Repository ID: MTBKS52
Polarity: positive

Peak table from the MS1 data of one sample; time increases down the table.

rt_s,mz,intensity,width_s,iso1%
274,772.318,1.6e1,4,-
276,302.192,4.8e1,2,-
276,102.016,1.4e1,6,-
276,461.742,5.5e1,4,-
276,128.955,4.5e1,6,-
277,611.123,5.4e1,6,-
277,130.970,4.7e1,13,-
277,112.019,1.7e1,3,-
277,581.103,4.9e1,3,-
277,223.127,3.2e1,2,-
277,348.159,2.4e1,3,-
277,607.126,2.0e1,5,-
278,577.108,6.1e1,5,-
278,554.192,4.8e1,2,-
278,481.196,2.8e1,3,-
279,193.080,4.1e1,3,-
280,788.161,7.6e1,4,-
280,552.216,1.8e1,3,-
280,760.138,1.8e1,5,-
280,374.983,2.1e1,4,-
281,596.125,6.0e1,12,-
281,789.145,5.1e1,4,-
282,332.138,4.1e1,3,-
282,625.129,4.1e1,10,-
282,445.084,2.4e1,3,-
282,112.017,1.4e1,4,-
283,584.185,2.8e1,3,-
283,597.128,2.1e1,7,-
283,626.103,1.6e1,8,-
283,569.177,2.3e1,4,-
284,735.837,3.1e1,4,-
284,111.989,1.5e1,4,-
285,831.171,5.4e1,3,-
286,112.021,1.6e1,8,-
286,130.972,5.6e1,9,-
286,111.024,3.7e1,21,-
287,802.171,3.6e1,4,-
287,552.164,1.4e1,4,-
287,787.155,3.1e1,4,-
287,102.019,1.4e1,7,-
288,158.003,3.5e1,30,-
288,130.009,1.8e1,4,-
289,186.956,3.5e1,9,-
289,578.117,3.3e1,5,-
289,756.268,1.9e1,5,-
289,596.135,3.5e1,5,-
290,207.061,5.9e1,4,-
290,141.960,3.3e1,5,-
290,855.068,7.7e1,3,55
290,165.053,4.3e1,4,-
290,374.981,4.0e1,4,-
291,1601.273,7.1e1,3,-
291,1624.201,4.3e1,3,-
291,428.049,3.8e1,4,-
291,209.155,3.1e1,3,-
291,812.596,2.5e1,3,-
292,1572.289,6.0e1,3,-
292,1293.232,5.6e1,3,-
292,799.112,2.3e1,5,-
293,1595.184,7.9e1,3,-
293,648.030,3.6e1,3,-
293,1596.220,3.5e1,4,-
293,413.042,2.9e1,5,-
293,776.190,6.6e1,4,-
293,777.884,2.6e1,4,-
294,625.136,6.2e1,4,-
295,467.211,3.6e1,3,-
295,301.061,6.6e1,4,-
295,130.009,1.8e1,5,-
296,596.135,3.8e1,7,-
296,607.127,1.8e1,5,-
296,225.071,5.6e1,4,-
296,366.191,3.1e1,3,-
296,112.966,1.5e1,8,-
297,579.129,5.4e1,3,-
297,128.953,3.5e1,8,-
297,102.018,1.6e1,6,-
298,401.128,2.8e1,4,-
298,557.137,1.6e1,4,-
299,141.960,3.6e1,9,-
299,177.056,1.5e1,3,-
300,803.149,2.9e1,5,-
300,186.957,2.9e1,5,-
301,189.088,5.9e1,3,-
301,515.146,4.7e1,3,-
301,128.955,4.5e1,27,-
301,531.128,3.0e1,3,-
301,130.013,1.7e1,17,-
301,111.989,1.5e1,6,-
302,701.122,4.8e1,3,-
303,493.111,3.5e1,5,-
303,237.106,2.6e1,3,-
303,112.016,1.9e1,4,-
304,589.141,3.9e1,4,-
304,141.965,3.1e1,6,-
304,560.124,1.4e1,4,-
306,111.022,4.2e1,24,-
306,169.975,1.4e1,9,-
306,447.161,5.4e1,4,-
307,401.147,2.5e1,4,-
